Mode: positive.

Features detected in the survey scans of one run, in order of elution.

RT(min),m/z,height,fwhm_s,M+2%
3.83,844.050,1.5e4,3,-
3.83,844.452,1.5e4,3,-
3.83,844.653,9.8e3,2,-
3.83,257.975,6.8e3,3,-
3.83,843.850,5.4e3,3,-
3.83,676.798,5.1e3,2,-
3.83,844.857,5.1e3,3,-
3.83,851.849,4.2e3,3,-
3.83,852.044,4.0e3,3,-
3.83,852.239,3.2e3,2,-
3.83,801.436,3.1e3,3,-
3.84,657.827,4.0e3,3,-
3.84,851.639,4.0e3,2,-
3.84,851.838,3.9e3,2,-
3.84,315.178,3.6e3,4,-
3.84,236.999,3.3e3,27,-
3.84,430.330,3.2e3,3,-
3.85,807.641,1.1e4,3,-
3.85,893.244,9.8e3,7,-
3.85,892.991,9.1e3,7,-
3.85,808.038,5.9e3,3,-
3.85,465.214,5.6e3,2,-
3.85,807.438,1.0e4,3,-
3.85,807.840,8.9e3,3,-
3.85,815.225,5.0e3,3,-
3.85,807.237,4.5e3,3,-
3.85,815.024,4.0e3,3,-
3.85,893.742,3.5e3,6,-
3.86,822.441,5.0e3,3,-
3.86,361.199,4.9e3,3,-
3.86,815.434,3.8e3,4,-
3.86,822.692,9.0e3,3,-
3.86,658.557,8.9e3,3,-
3.86,822.942,8.5e3,3,-
3.86,782.565,6.4e3,19,-
3.86,658.758,5.5e3,3,-
3.86,742.655,5.4e3,3,-
3.86,658.958,3.7e3,3,-
3.86,742.402,3.5e3,3,-
3.87,866.867,1.4e4,3,-
3.87,866.667,1.3e4,3,-
3.87,867.069,1.2e4,3,-
3.87,687.170,1.2e4,3,-
3.87,858.459,1.1e4,3,-
3.87,858.717,8.3e3,4,-
3.87,867.270,7.8e3,3,-
3.87,687.373,6.9e3,3,-
3.87,778.424,4.2e3,3,-
3.87,622.743,4.0e3,3,-
3.87,256.954,3.5e3,54,-
3.87,858.711,7.9e3,3,-
3.87,866.470,5.4e3,3,-
3.87,778.178,4.6e3,2,-
3.87,622.942,4.0e3,3,-
3.87,867.692,3.8e3,3,-
3.87,867.949,3.3e3,6,-
3.88,857.957,6.5e3,3,-
3.88,694.561,3.7e3,2,-
3.90,758.568,7.6e3,22,-
3.90,257.979,6.7e3,2,-
3.90,784.582,5.1e3,19,-
3.90,688.623,4.7e3,3,-
3.90,688.875,6.6e3,3,-
3.90,917.827,4.6e3,3,-
3.90,698.364,3.5e3,3,-
3.90,749.412,3.0e3,2,-
3.91,724.392,1.1e4,3,-
3.91,724.140,6.3e3,2,-
3.91,965.185,4.7e3,3,-
3.91,978.163,3.3e3,2,-
3.91,694.632,3.3e3,2,-
3.92,801.180,3.4e3,3,-
3.93,783.672,1.7e4,3,-
3.93,627.141,8.5e3,3,-
3.93,931.507,7.5e3,3,-
3.93,663.614,5.9e3,3,-
3.93,663.356,5.6e3,3,-
3.93,773.666,5.3e3,4,-
3.93,626.738,5.0e3,3,-
3.93,884.147,4.8e3,2,-
3.93,738.153,4.8e3,3,-
3.93,738.401,4.5e3,3,-
3.93,666.354,4.3e3,3,-
3.93,567.098,4.1e3,2,-
3.93,634.532,3.2e3,3,-
3.93,819.190,2.1e4,3,-
3.93,783.423,1.9e4,3,-
3.93,699.130,1.5e4,3,-
3.93,655.157,1.3e4,3,-
3.93,818.689,1.1e4,3,-
3.93,783.169,1.1e4,3,-
3.93,698.881,9.2e3,3,-
3.93,626.940,8.7e3,3,-
3.93,655.955,7.5e3,3,-
3.93,773.673,5.9e3,3,-
3.93,708.618,5.2e3,2,-
3.93,627.340,5.1e3,3,-
3.93,792.906,4.2e3,3,-
3.93,793.162,4.0e3,3,-
3.93,708.365,3.4e3,2,-
3.93,773.417,3.3e3,4,-
3.94,818.942,2.1e4,3,-
3.94,655.755,1.4e4,3,-
3.94,663.143,5.0e3,3,-
3.94,828.431,4.8e3,4,-
3.94,399.770,4.5e3,26,-
3.94,828.679,3.8e3,3,-
3.94,634.732,3.2e3,2,-
3.94,759.572,3.1e3,22,-
3.94,760.583,1.6e4,23,-
3.94,812.020,3.3e3,3,-
3.97,257.975,6.1e3,11,-
3.97,643.526,3.4e3,3,-
3.97,710.631,4.8e3,3,-
3.97,745.899,3.7e3,3,-
3.97,643.363,3.2e3,3,-
3.97,994.202,3.1e3,3,-
3.97,772.031,3.1e3,6,-
3.97,710.377,3.0e3,3,-
3.98,746.146,5.9e3,3,-
3.99,867.237,9.6e3,2,-
3.99,867.439,7.4e3,2,-
3.99,867.039,6.7e3,3,-
3.99,867.641,4.8e3,3,-
3.99,867.837,3.5e3,2,-
4.00,786.598,6.9e3,22,-
4.01,231.907,7.3e3,30,-
4.01,280.096,5.9e3,2,-
4.02,714.373,3.6e3,3,-
4.03,694.193,3.8e3,3,-
4.03,257.979,6.0e3,22,-
4.03,567.762,3.3e3,2,-
4.03,568.753,3.1e3,2,-
4.03,567.965,3.1e3,2,-
4.04,907.202,5.0e3,2,-
4.04,705.192,4.1e3,3,-
4.04,576.571,5.2e3,2,-
4.04,716.200,4.6e3,3,-
4.04,577.556,4.0e3,2,-
4.04,576.769,3.7e3,3,-
4.04,576.367,3.6e3,2,-
4.04,577.761,3.1e3,2,-
4.05,585.370,5.7e3,3,-
4.05,727.208,5.1e3,3,-
4.05,586.564,3.7e3,2,-
4.05,726.957,3.6e3,3,-
4.05,804.938,6.4e3,3,-
4.05,585.573,6.0e3,2,-
4.05,594.969,4.5e3,3,-
4.05,586.364,4.1e3,3,-
4.05,585.173,3.7e3,3,-
4.05,788.615,3.7e3,26,-
4.05,585.775,3.5e3,2,-
4.05,728.448,3.4e3,3,-
4.05,586.165,3.3e3,3,-
4.06,805.197,1.3e4,3,-
4.06,594.179,7.8e3,3,-
4.06,594.379,6.1e3,3,-
4.06,738.215,5.9e3,3,-
4.06,992.949,4.6e3,2,-
4.06,593.978,4.4e3,3,-
4.06,595.369,4.4e3,2,-
4.06,737.964,4.2e3,2,-
4.06,282.907,4.1e3,15,-
4.06,739.454,3.5e3,3,-
4.06,978.266,3.4e3,2,-
4.06,963.594,3.1e3,2,-
4.06,602.981,8.7e3,3,-
4.06,804.947,7.0e3,3,-
4.06,603.973,6.8e3,3,-
4.06,595.168,6.3e3,3,-
4.06,604.177,6.3e3,3,-
4.06,749.215,6.2e3,3,-
4.06,602.782,6.1e3,3,-
4.06,603.387,4.6e3,2,-
4.06,748.968,4.2e3,2,-
4.06,813.684,3.3e3,7,-
4.06,604.377,3.2e3,3,-
4.06,750.707,3.0e3,2,-
4.07,603.189,8.0e3,3,-
4.07,611.593,6.6e3,3,-
4.07,603.775,5.7e3,3,-
4.07,759.977,4.9e3,3,-
4.07,761.471,3.9e3,3,-
4.07,750.458,3.4e3,3,-
4.07,611.787,1.1e4,3,-
4.07,611.989,1.0e4,3,-
4.07,612.779,8.1e3,3,-
4.07,760.227,6.4e3,3,-
4.07,612.980,6.0e3,3,-
4.07,612.582,6.0e3,3,-
4.07,612.191,5.3e3,2,-
4.07,761.719,3.8e3,2,-
4.07,622.777,3.4e3,2,-
4.08,620.594,1.3e4,2,-
4.08,620.797,9.7e3,2,-
4.08,621.584,9.0e3,2,-
4.08,621.785,7.3e3,2,-
4.08,771.233,7.0e3,3,-
4.08,621.386,6.3e3,3,-
4.08,620.994,5.6e3,2,-
4.08,770.981,5.1e3,2,-
4.08,621.987,5.0e3,2,-
4.08,772.223,4.0e3,2,-
4.08,772.473,3.8e3,2,-
4.08,621.196,3.2e3,2,-
4.08,629.399,1.2e4,3,-
4.08,629.599,1.0e4,3,-
4.08,782.239,8.2e3,3,-
4.08,620.392,7.5e3,2,-
4.08,630.590,7.4e3,2,-
4.08,629.198,7.4e3,3,-
4.08,630.190,7.0e3,2,-
4.08,629.799,6.3e3,3,-
4.08,783.480,5.2e3,3,-
4.08,783.230,4.0e3,3,-
4.08,630.793,3.7e3,2,-
4.08,625.995,3.4e3,2,-
4.08,528.328,3.1e3,2,-
4.09,638.206,1.3e4,3,-
4.09,638.406,1.2e4,3,-
4.09,630.389,8.8e3,3,-
4.09,793.248,8.6e3,3,-
4.09,781.989,5.2e3,3,-
4.09,639.598,5.1e3,2,-
4.09,792.998,4.7e3,3,-
4.09,535.664,4.6e3,3,-
4.09,740.613,3.9e3,2,-
4.09,634.799,3.8e3,2,-
4.09,635.001,3.0e3,2,-
4.09,639.194,9.8e3,3,-
4.09,638.006,8.0e3,3,-
4.09,648.201,7.9e3,3,-
4.09,639.395,7.7e3,2,-
4.09,638.996,6.9e3,3,-
4.09,647.410,6.8e3,3,-
4.09,638.606,6.8e3,3,-
4.09,794.734,4.0e3,3,-
4.09,643.604,3.6e3,2,-
4.09,535.501,3.2e3,2,-
4.10,647.010,1.3e4,3,-
4.10,647.211,1.1e4,3,-
4.10,648.002,1.0e4,2,-
4.10,657.006,9.7e3,2,-
4.10,646.808,8.6e3,3,-
4.10,804.251,8.6e3,3,-
4.10,804.504,7.9e3,2,-
4.10,647.804,7.5e3,3,-
4.10,542.180,5.6e3,2,-
4.10,549.685,5.6e3,3,-
4.10,794.486,5.4e3,2,-
4.10,804.001,5.0e3,3,-
4.10,648.402,4.8e3,3,-
4.10,648.995,4.7e3,2,-
4.10,805.739,4.6e3,2,-
4.10,740.811,3.8e3,2,-
4.10,551.170,3.8e3,2,-
4.10,542.840,3.6e3,2,-
4.10,648.795,3.4e3,2,-
4.10,655.815,1.4e4,3,-
4.10,656.016,1.2e4,3,-
4.10,656.804,9.8e3,3,-
4.10,655.612,8.9e3,2,-
4.10,815.258,8.3e3,3,-
4.10,656.606,8.2e3,2,-
4.10,557.685,8.2e3,3,-
4.10,656.215,6.8e3,3,-
4.10,550.344,6.3e3,3,-
4.10,549.519,6.0e3,2,-
4.10,543.005,5.9e3,3,-
4.10,805.486,5.8e3,3,-
4.10,816.501,5.0e3,2,-
4.10,550.179,4.8e3,2,-
4.10,815.007,4.6e3,2,-
4.10,657.799,4.4e3,3,-
4.10,656.415,4.4e3,2,-
4.10,658.001,4.2e3,2,-
4.10,549.351,3.4e3,2,-
4.10,657.602,3.2e3,2,-
4.10,543.836,3.1e3,2,-
4.11,664.820,1.2e4,2,-
4.11,826.266,8.9e3,3,-
4.11,664.419,8.4e3,2,-
4.11,665.813,8.1e3,3,-
4.11,557.679,7.6e3,3,-
4.11,665.413,7.5e3,2,-
4.11,556.854,6.2e3,2,-
4.11,666.012,5.7e3,2,-
4.11,826.014,5.3e3,2,-
4.11,827.506,4.8e3,2,-
4.11,556.689,4.7e3,2,-
4.11,652.413,4.3e3,2,-
4.11,666.608,4.1e3,3,-
4.11,666.407,3.8e3,2,-
4.11,816.249,3.8e3,2,-
4.11,554.019,3.6e3,2,-
4.11,827.251,3.5e3,2,-
4.11,562.179,3.5e3,3,-
4.11,665.220,3.4e3,2,-
4.11,554.182,3.3e3,2,-
4.12,664.619,1.5e4,2,-
4.12,665.613,1.1e4,3,-
4.12,674.416,9.7e3,3,-
4.12,565.017,9.3e3,3,-
4.12,837.273,9.2e3,3,-
4.12,674.617,8.5e3,2,-
4.12,665.021,7.5e3,3,-
4.12,673.827,7.2e3,2,-
4.12,674.216,6.9e3,3,-
4.12,564.849,6.8e3,3,-
4.12,838.507,5.7e3,2,-
4.12,837.017,5.2e3,3,-
4.12,557.512,5.0e3,3,-
4.12,565.681,4.9e3,2,-
4.12,674.817,4.7e3,2,-
4.12,666.806,4.5e3,2,-
4.12,838.763,4.5e3,3,-
4.12,670.021,3.3e3,2,-
4.12,673.426,1.3e4,3,-
4.12,682.231,1.2e4,3,-
4.12,673.628,1.1e4,3,-
4.12,682.432,1.1e4,2,-
4.12,571.532,1.0e4,3,-
4.12,571.698,9.5e3,2,-
4.12,572.356,9.5e3,3,-
4.12,564.194,9.4e3,3,-
4.12,683.421,8.6e3,3,-
4.12,848.281,7.6e3,2,-
4.12,673.225,7.4e3,3,-
4.12,682.631,7.4e3,2,-
4.12,683.022,7.0e3,2,-
4.12,573.186,6.5e3,2,-
4.12,564.026,5.8e3,2,-
4.12,683.622,5.6e3,2,-
4.12,849.518,4.8e3,2,-
4.12,568.690,4.3e3,2,-
4.12,849.272,3.9e3,3,-
4.12,684.215,3.7e3,2,-
4.12,568.857,3.7e3,1,-
4.12,675.611,3.6e3,2,-
4.12,561.354,3.4e3,2,-
4.12,674.024,3.2e3,2,-
4.12,569.032,3.1e3,2,-
4.13,691.238,1.2e4,2,-
4.13,579.693,1.1e4,2,-
4.13,692.027,1.0e4,2,-
4.13,579.037,1.0e4,3,-
4.13,683.222,9.5e3,3,-
4.13,859.286,8.0e3,3,-
4.13,572.189,7.4e3,3,-
4.13,579.530,7.2e3,3,-
4.13,859.538,7.1e3,3,-
4.13,682.031,6.8e3,3,-
4.13,690.835,6.2e3,3,-
4.13,860.525,5.9e3,2,-
4.13,571.365,5.1e3,2,-
4.13,848.026,4.9e3,2,-
4.13,576.032,3.9e3,3,-
4.13,576.197,3.9e3,2,-
4.13,691.638,3.8e3,2,-
4.13,572.033,3.8e3,2,-
4.13,682.831,3.8e3,2,-
4.13,696.434,3.5e3,2,-
4.13,678.822,3.0e3,2,-
4.13,691.037,1.2e4,3,-
4.13,578.870,9.7e3,3,-
4.13,692.230,8.5e3,3,-
4.13,700.831,8.2e3,3,-
4.13,691.436,7.0e3,2,-
4.13,586.866,6.7e3,3,-
4.13,691.828,5.9e3,3,-
4.13,578.702,5.7e3,3,-
4.13,692.426,5.3e3,3,-
4.13,296.118,4.7e3,3,-
4.13,871.531,4.7e3,3,-
4.13,693.019,4.6e3,2,-
4.13,583.539,3.8e3,2,-
4.13,701.434,3.2e3,2,-
4.13,702.022,3.2e3,2,-
4.14,699.843,1.2e4,3,-
4.14,593.712,1.1e4,3,-
4.14,594.370,1.1e4,2,-
4.14,586.207,1.1e4,3,-
4.14,700.040,1.1e4,2,-
4.14,587.033,1.0e4,2,-
4.14,708.846,9.0e3,3,-
4.14,299.111,8.1e3,3,-
4.14,595.198,7.5e3,3,-
4.14,870.544,7.4e3,3,-
4.14,881.301,7.2e3,3,-
4.14,700.243,7.2e3,3,-
4.14,699.639,7.1e3,3,-
4.14,870.292,6.9e3,3,-
4.14,881.546,6.9e3,3,-
4.14,700.634,6.7e3,2,-
4.14,586.041,6.3e3,3,-
4.14,708.444,5.3e3,3,-
4.14,701.233,5.0e3,3,-
4.14,590.704,4.3e3,3,-
4.14,870.040,4.2e3,2,-
